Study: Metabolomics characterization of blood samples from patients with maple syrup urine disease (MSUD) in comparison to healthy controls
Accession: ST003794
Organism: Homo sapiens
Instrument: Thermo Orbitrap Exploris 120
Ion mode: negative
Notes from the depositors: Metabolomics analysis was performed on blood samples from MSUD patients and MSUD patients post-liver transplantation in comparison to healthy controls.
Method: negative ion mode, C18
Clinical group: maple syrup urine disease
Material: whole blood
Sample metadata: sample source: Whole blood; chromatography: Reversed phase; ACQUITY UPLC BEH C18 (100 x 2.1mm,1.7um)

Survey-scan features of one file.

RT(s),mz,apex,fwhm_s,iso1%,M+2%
158,433.3328,1.0e5,2,-,-
158,347.2802,7.1e4,4,-,-
158,362.2992,6.4e4,2,-,-
158,267.2331,5.4e4,2,-,-
158,808.5129,4.7e4,2,-,-
158,161.9356,4.6e4,1,-,-
158,100.9346,4.5e4,2,-,-
158,815.5643,2.1e5,11,26,-
158,822.5694,1.8e5,10,-,-
158,343.2854,1.1e5,4,-,-
158,421.3688,9.1e4,3,-,-
158,130.0874,8.9e4,5,-,-
158,256.2275,8.6e4,2,-,-
158,90.0277,5.6e4,10,-,-
158,119.0238,5.2e4,10,-,-
158,235.9790,5.0e4,1,-,-
158,505.3324,1.6e5,6,-,-
158,451.3795,7.9e4,7,-,-
158,173.9548,6.7e4,9,-,-
158,863.5651,6.4e4,2,-,-
158,381.3377,6.2e4,2,-,-
158,171.0663,5.5e4,6,-,-
158,114.9492,4.7e4,2,-,-
158,115.9207,6.1e5,9,-,-
158,297.2800,4.1e5,15,-,-
158,361.2960,2.1e5,4,-,-
158,635.0734,1.1e5,3,-,-
158,577.4843,9.8e4,11,-,-
158,508.3499,8.6e4,8,-,-
158,788.5058,6.3e4,8,-,-
158,147.0470,5.6e4,2,-,-
158,811.4961,4.9e4,6,-,-
159,658.4900,1.0e5,4,-,-
159,421.2992,1.0e5,10,-,-
159,691.6074,4.7e4,3,-,-
159,806.5826,2.5e5,12,-,-
159,886.5788,1.2e5,11,68,-
159,596.5262,6.2e4,3,-,-
159,246.0454,6.0e4,8,-,-
159,823.5723,5.2e4,5,-,-
